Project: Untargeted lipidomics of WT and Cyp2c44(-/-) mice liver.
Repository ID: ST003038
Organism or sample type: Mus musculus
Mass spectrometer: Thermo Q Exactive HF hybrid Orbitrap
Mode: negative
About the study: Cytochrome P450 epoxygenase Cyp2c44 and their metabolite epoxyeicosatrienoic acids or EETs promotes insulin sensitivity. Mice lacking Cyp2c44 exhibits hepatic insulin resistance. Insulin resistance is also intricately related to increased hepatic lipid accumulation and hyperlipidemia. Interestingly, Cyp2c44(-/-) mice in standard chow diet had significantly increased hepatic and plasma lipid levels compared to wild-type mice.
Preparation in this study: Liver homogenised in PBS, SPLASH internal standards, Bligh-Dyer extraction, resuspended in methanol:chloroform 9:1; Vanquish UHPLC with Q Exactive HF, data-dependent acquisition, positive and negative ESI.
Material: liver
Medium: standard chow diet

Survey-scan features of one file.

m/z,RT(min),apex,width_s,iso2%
501.4094,7.53,9.9e5,5,-
858.5520,7.53,9.3e5,6,-
528.4276,7.53,5.2e5,4,-
752.4875,7.53,3.0e5,6,-
935.5051,7.53,2.7e5,7,-
657.4166,7.53,2.0e5,7,-
497.3491,7.53,1.7e5,15,-
642.4959,7.53,1.5e5,5,-
942.5708,7.53,1.3e5,8,-
200.1196,7.53,1.2e5,21,-
950.5666,7.53,1.0e5,11,-
245.0669,7.53,1.0e5,6,-
816.5413,7.55,1.4e6,5,-
899.5309,7.55,6.7e5,6,-
593.3759,7.55,4.4e5,3,-
685.4896,7.55,1.9e5,8,-
673.4117,7.55,1.7e5,7,-
309.2079,7.55,9.3e4,17,-
730.5030,7.57,4.0e5,6,-
890.5513,7.57,2.4e5,8,-
711.5058,7.57,2.0e5,7,-
685.4455,7.57,1.6e5,12,-
887.5839,7.57,1.4e5,12,-
546.4204,7.59,1.2e6,6,-
805.5235,7.59,1.0e6,15,-
650.4394,7.59,9.2e5,6,-
885.4909,7.59,7.8e5,5,-
215.0101,7.59,6.4e5,107,-
490.3580,7.59,4.9e5,5,-
204.3768,7.59,4.4e5,7,-
756.5187,7.59,4.3e5,12,-
914.5426,7.59,2.9e5,5,-
204.3829,7.59,2.7e5,6,-
741.4974,7.59,2.6e5,17,-
920.5507,7.59,2.5e5,7,-
848.5678,7.59,2.5e5,6,-
204.6275,7.59,2.2e5,6,-
766.5064,7.59,1.7e5,5,-
269.2125,7.59,1.4e5,29,-
239.1291,7.59,1.3e5,23,-
810.4936,7.59,1.0e5,5,-
878.4990,7.61,1.4e6,5,-
522.3725,7.61,5.6e5,6,-
826.5238,7.61,3.5e5,7,-
841.5434,7.61,2.7e5,5,-
861.5162,7.61,1.5e5,7,-
725.4507,7.61,1.4e5,5,-
888.5976,7.63,7.7e5,7,-
914.6144,7.63,5.5e5,5,-
641.4208,7.63,4.7e5,5,-
862.5129,7.63,2.8e5,16,-
576.4305,7.65,1.5e6,7,-
667.4428,7.65,1.3e6,10,-
558.4199,7.65,1.3e6,4,-
570.4199,7.65,1.1e6,6,-
231.0876,7.65,8.0e5,8,-
646.4727,7.65,7.7e5,8,-
584.4367,7.65,7.2e5,4,-
603.4070,7.65,7.2e5,5,-
600.4305,7.65,7.2e5,3,-
539.5053,7.65,6.3e5,7,-
606.3834,7.65,5.7e5,6,-
301.1300,7.65,5.0e5,8,-
850.5239,7.65,4.6e5,7,-
591.4984,7.65,4.3e5,7,-
679.5518,7.65,4.2e5,7,-
285.0984,7.65,4.0e5,10,-
723.5783,7.65,3.7e5,8,-
373.1873,7.65,3.7e5,7,-
317.1612,7.65,3.3e5,8,-
493.4270,7.65,3.2e5,18,-
855.5218,7.65,3.1e5,6,-
359.1355,7.65,3.1e5,10,-
357.1562,7.65,3.0e5,11,-
725.5002,7.65,3.0e5,13,-
329.1249,7.65,2.8e5,8,-
261.0980,7.65,2.7e5,8,-
431.2293,7.65,2.7e5,10,-
737.5940,7.65,2.5e5,15,-
225.1135,7.65,1.6e5,26,-
549.4897,7.66,1.1e6,5,-
693.4953,7.66,9.9e5,6,-
579.4997,7.66,9.3e5,8,-
369.3015,7.66,9.1e5,8,-
651.5566,7.66,9.0e5,8,21
798.5301,7.66,8.0e5,8,-
649.4324,7.66,7.6e5,8,-
265.1482,7.66,7.4e5,7,-
465.3047,7.66,7.2e5,6,-
567.4994,7.66,7.2e5,7,-
754.5035,7.66,7.2e5,13,-
620.4570,7.66,7.0e5,5,-
715.4276,7.66,6.9e5,6,-
649.5416,7.66,6.7e5,7,-
804.4824,7.66,6.6e5,4,-
621.5459,7.66,6.3e5,11,-
637.5410,7.66,5.8e5,8,-
345.1561,7.66,5.6e5,7,-
864.5180,7.66,5.6e5,4,-
329.1613,7.66,5.3e5,7,-
693.5674,7.66,5.1e5,8,-
677.5725,7.66,4.9e5,8,-
607.5306,7.66,4.9e5,18,-
331.1406,7.66,4.7e5,7,-
665.5722,7.66,4.7e5,7,-
375.1668,7.66,4.6e5,7,-
667.4789,7.66,4.4e5,6,-
707.5833,7.66,4.4e5,8,-
695.5102,7.66,4.3e5,13,-
315.1458,7.66,4.2e5,8,-
403.1980,7.66,4.0e5,6,-
359.1719,7.66,3.9e5,7,-
858.5535,7.66,3.8e5,4,-
551.5053,7.66,3.8e5,7,-
409.3693,7.66,3.7e5,10,-
629.4205,7.66,3.6e5,7,-
826.4897,7.66,3.5e5,5,-
663.5571,7.66,3.5e5,8,-
419.1931,7.66,3.5e5,6,-
389.1826,7.66,3.5e5,11,-
387.2031,7.66,3.3e5,6,-
343.1404,7.66,3.3e5,7,-
361.1514,7.66,3.3e5,7,-
691.5884,7.66,3.2e5,8,-
243.0875,7.66,3.2e5,8,-
735.6148,7.66,3.1e5,8,-
387.1669,7.66,3.1e5,8,-
627.4057,7.66,3.0e5,6,-
765.6244,7.66,2.9e5,8,-
675.5575,7.66,2.9e5,8,-
373.1512,7.66,2.8e5,7,-
347.1717,7.66,2.8e5,8,-
525.4534,7.66,2.8e5,8,-
537.4539,7.66,2.8e5,7,-
315.1095,7.66,2.8e5,10,-
433.2086,7.66,2.8e5,5,-
275.1139,7.66,2.7e5,8,-
347.1354,7.66,2.7e5,7,-
417.1779,7.66,2.7e5,8,-
299.1507,7.66,2.7e5,8,-
299.1871,7.66,2.7e5,12,-
439.3798,7.66,2.7e5,7,-
417.2140,7.66,2.6e5,8,-
705.5678,7.66,2.6e5,10,-
343.1769,7.66,2.5e5,12,-
681.5669,7.66,2.5e5,8,-
633.5461,7.66,2.4e5,15,-
375.2032,7.66,2.4e5,4,-
742.5036,7.66,2.4e5,9,-
313.1663,7.66,2.3e5,11,-
401.1826,7.66,2.3e5,8,-
639.5558,7.66,2.3e5,8,-
397.3328,7.66,2.3e5,6,-
415.1982,7.66,2.2e5,8,-
721.5992,7.66,2.2e5,18,-
391.1618,7.66,2.2e5,4,-
469.3904,7.66,2.2e5,7,-
327.1457,7.66,2.2e5,11,-
333.1562,7.66,2.1e5,10,-
459.2240,7.66,2.0e5,7,-
403.1615,7.66,2.0e5,8,-
753.6248,7.66,2.0e5,7,-
435.1879,7.66,1.9e5,4,-
245.0669,7.66,1.9e5,8,-
275.1503,7.66,1.8e5,9,-
749.6299,7.66,1.8e5,14,-
719.6191,7.66,1.8e5,12,-
367.2862,7.66,1.8e5,7,-
395.3536,7.66,1.8e5,6,-
733.5996,7.66,1.7e5,8,-
521.4580,7.68,4.6e5,6,-
730.4466,7.68,4.2e5,6,-
808.5138,7.68,2.8e5,5,-
591.5360,7.68,2.6e5,7,-
886.5106,7.68,2.5e5,4,-
507.4427,7.68,2.5e5,8,-
651.4832,7.68,2.4e5,8,-
297.1349,7.68,2.2e5,11,-
763.6101,7.68,1.9e5,13,-
625.5396,7.68,1.5e5,20,-
481.4634,7.70,1.4e6,5,-
892.5720,7.70,1.2e6,6,-
894.5870,7.70,1.0e6,8,-
791.4872,7.70,1.0e6,4,-
632.4564,7.70,8.1e5,11,-
910.5841,7.70,6.6e5,7,-
679.4128,7.70,6.5e5,3,-
738.5093,7.70,6.0e5,4,-
619.4214,7.70,5.0e5,8,-
607.5669,7.70,4.0e5,7,-
605.5511,7.70,3.2e5,14,-
637.5765,7.70,3.1e5,7,-
709.5985,7.70,2.8e5,11,-
695.5825,7.70,2.8e5,8,-
663.4125,7.70,2.7e5,7,-
751.6097,7.70,2.7e5,8,-
669.4950,7.70,2.7e5,13,-
301.0936,7.70,2.7e5,8,-
309.1743,7.70,2.6e5,8,-
431.1925,7.70,2.5e5,12,-
737.6297,7.70,2.1e5,14,-
341.3066,7.70,2.1e5,4,-
749.5946,7.70,2.1e5,8,-
619.4586,7.70,2.1e5,5,-
271.2281,7.70,1.6e5,57,-
837.5171,7.70,1.5e5,7,-
614.4458,7.71,1.4e6,7,-
245.1032,7.71,9.5e5,8,-
273.0982,7.71,9.5e5,8,-
409.2058,7.71,8.0e5,7,-
384.1927,7.71,7.8e5,6,-
287.1141,7.71,5.4e5,8,-
289.1298,7.71,5.3e5,8,-
820.5668,7.71,5.3e5,6,-
604.4043,7.71,5.2e5,10,-
635.4508,7.71,4.1e5,17,-
873.5129,7.71,4.0e5,10,-
299.1144,7.71,3.8e5,8,-
255.0877,7.71,3.8e5,8,-
628.4612,7.71,3.7e5,3,-
259.0824,7.71,3.5e5,10,-
949.5317,7.71,3.4e5,7,-
608.4650,7.71,2.8e5,9,-
661.5778,7.71,2.8e5,8,-
313.1302,7.71,2.8e5,11,-
801.5493,7.71,2.7e5,8,-
515.4240,7.71,2.6e5,7,-
247.0825,7.71,2.6e5,11,-
677.4999,7.71,2.4e5,6,-
215.1290,7.71,1.6e5,21,-
689.4038,7.73,8.4e5,5,-
716.4288,7.73,3.6e5,9,-
623.5602,7.73,2.2e5,13,-
887.5331,7.75,1.1e6,5,-
923.5072,7.75,7.3e5,4,-
899.5283,7.75,6.5e5,6,-
763.5119,7.75,4.1e5,12,-
717.5215,7.75,3.1e5,6,-
709.4550,7.75,3.1e5,10,-
697.4169,7.75,2.5e5,6,-
200.1195,7.75,1.3e5,26,-
871.5414,7.77,7.8e5,6,-
474.3628,7.77,6.3e5,6,-
672.4487,7.77,2.0e5,4,-
889.5996,7.77,1.0e5,7,-
586.4514,7.79,1.5e6,7,-
818.5560,7.79,1.4e6,11,-
754.5036,7.79,1.1e6,6,-
846.5864,7.79,9.3e5,10,16
682.4252,7.79,7.7e5,9,-
776.4996,7.79,7.6e5,3,-
840.5171,7.79,7.2e5,4,-
648.4886,7.79,7.2e5,4,-
791.4882,7.79,6.2e5,4,-
886.5835,7.79,5.5e5,9,-
788.5256,7.79,5.0e5,5,-
679.5882,7.79,4.9e5,5,-
587.4317,7.79,4.5e5,7,-
788.4880,7.79,3.5e5,9,-
623.4087,7.79,3.0e5,5,-
582.3931,7.79,2.9e5,5,-
409.3117,7.79,1.9e5,6,-
817.5454,7.79,1.8e5,4,-
896.5969,7.79,1.5e5,12,-
668.5553,7.79,9.4e4,7,-
858.5527,7.80,9.6e5,4,-
774.5297,7.80,5.9e5,9,-
746.4993,7.80,5.4e5,8,-
575.5050,7.80,4.8e5,4,-
931.5342,7.80,2.0e5,4,-
730.5023,7.80,1.9e5,9,-
938.5926,7.82,1.2e6,4,-
311.2236,7.82,8.5e5,9,-
870.5867,7.82,7.3e5,12,-
493.4632,7.82,6.1e5,5,-
648.4486,7.82,4.7e5,4,-
829.4881,7.82,4.0e5,4,-
630.4767,7.82,4.0e5,8,-
810.5339,7.82,2.1e5,7,-
557.4581,7.82,1.7e5,16,-
229.1447,7.82,1.2e5,12,-
309.2079,7.82,1.2e5,18,-
563.5045,7.84,9.0e5,14,-
638.4402,7.84,6.7e5,8,-
797.5194,7.84,6.6e5,7,-
523.4735,7.84,6.4e5,6,-
850.5210,7.84,4.0e5,4,-
636.4594,7.84,3.1e5,6,-
225.1134,7.84,1.0e5,33,-
758.4768,7.86,1.5e6,11,-
864.5407,7.86,5.6e5,5,-
633.4072,7.86,5.0e5,7,-
411.3849,7.86,4.4e5,9,-
840.5411,7.86,4.3e5,4,-
204.8806,7.86,3.2e5,4,-
647.5615,7.86,9.4e4,13,-
607.3921,7.88,1.0e6,4,38
577.4499,7.88,7.6e5,8,-
860.5465,7.88,7.4e5,6,-
634.4104,7.88,7.1e5,4,-
610.4458,7.88,6.2e5,4,-
581.5148,7.88,5.9e5,7,-
629.4206,7.88,4.2e5,4,-
852.4808,7.88,3.4e5,6,-
574.7072,7.88,1.8e5,6,-
743.5092,7.88,1.6e5,4,-
872.5963,7.88,1.3e5,7,-
612.4677,7.88,1.1e5,6,-
917.5392,7.90,1.2e6,3,-
782.5347,7.90,9.4e5,8,-
772.5151,7.90,8.9e5,8,-
804.4830,7.90,7.9e5,3,-
600.4664,7.90,5.8e5,6,-
844.5155,7.90,3.8e5,5,-
756.5167,7.90,2.7e5,12,-
597.4362,7.90,2.7e5,6,-
766.5040,7.90,2.5e5,3,-
589.5204,7.90,2.4e5,5,-
764.5247,7.90,2.1e5,10,-
727.5162,7.90,2.0e5,7,-
790.5031,7.92,7.5e5,7,-
1588.0380,7.92,2.1e5,6,-
579.5357,7.93,1.5e6,5,-
595.5306,7.93,6.5e5,5,-
776.4888,7.93,5.5e5,7,-
754.5037,7.93,4.9e5,5,-
695.5106,7.93,4.7e5,7,-
505.4633,7.93,4.7e5,4,-
669.4950,7.93,3.9e5,7,-
622.5494,7.93,2.8e5,7,-
649.5774,7.93,2.2e5,5,-
697.4166,7.93,2.0e5,7,-
558.4610,7.93,9.2e4,13,-
577.5199,7.95,1.5e6,5,-
908.5817,7.95,6.8e5,4,-
607.4215,7.95,6.7e5,6,-
662.4641,7.95,4.6e5,4,-
717.4718,7.95,3.8e5,4,-
792.5197,7.95,3.2e5,4,-
732.4623,7.95,2.4e5,4,-
890.5166,7.95,2.0e5,9,-
803.5079,7.95,1.0e5,4,-
892.5314,7.97,4.1e5,7,-
814.5175,7.97,3.8e5,4,-
206.1371,7.97,2.9e5,4,-
609.5464,7.97,2.6e5,6,-
764.4874,7.97,2.2e5,6,-
446.3770,7.97,1.3e5,4,-
381.3378,7.97,1.0e5,12,-
901.5433,7.99,1.5e6,4,-
916.5318,7.99,7.9e5,6,-
838.5177,7.99,5.0e5,9,47
212.1372,7.99,5.0e5,6,-
852.5593,7.99,4.4e5,6,-
767.4863,7.99,3.5e5,6,-
522.3933,7.99,3.5e5,4,-
212.1437,7.99,3.3e5,6,-
212.3880,7.99,2.6e5,6,-
746.4811,7.99,2.2e5,10,-
714.5087,7.99,2.0e5,7,-
212.3944,7.99,1.7e5,8,-
269.2123,7.99,1.3e5,34,-
869.5205,8.01,7.4e5,5,-
647.4524,8.01,7.1e5,4,-
820.5685,8.01,2.0e5,9,-
679.5147,8.01,1.7e5,9,-
1576.0595,8.01,1.1e5,4,-
776.5255,8.01,9.7e4,7,-
1599.0655,8.03,5.2e5,7,-
575.4314,8.03,5.0e5,7,-
710.4765,8.03,4.5e5,7,-
581.5509,8.03,2.2e5,8,-
942.5488,8.05,1.1e6,6,18
864.5343,8.05,8.5e5,5,33
218.6410,8.05,8.3e5,5,-
837.5237,8.05,7.5e5,6,-
218.6478,8.05,5.4e5,6,-
591.5357,8.05,4.4e5,8,-
218.8917,8.05,4.4e5,5,-
870.5859,8.05,4.4e5,6,-
218.8985,8.05,2.8e5,5,-
611.4676,8.05,2.7e5,5,-
679.4790,8.05,1.1e5,6,-
648.6012,8.05,9.8e4,15,-
1590.0546,8.06,1.4e6,4,-
499.3799,8.06,3.8e5,6,-
649.6122,8.06,1.8e5,15,-
713.4500,8.06,1.6e5,6,-
635.5620,8.08,1.1e6,8,-
812.5481,8.08,8.6e5,7,26
523.5100,8.08,8.5e5,6,-
1564.0390,8.08,6.1e5,5,-
828.4801,8.08,5.4e5,8,-
697.4541,8.08,4.1e5,5,-
635.4531,8.08,3.3e5,5,-
563.5043,8.08,2.9e5,6,-
630.4770,8.08,2.8e5,11,-
779.6778,8.08,1.4e5,7,-
707.6191,8.08,1.3e5,10,-
293.2126,8.08,1.1e5,11,-
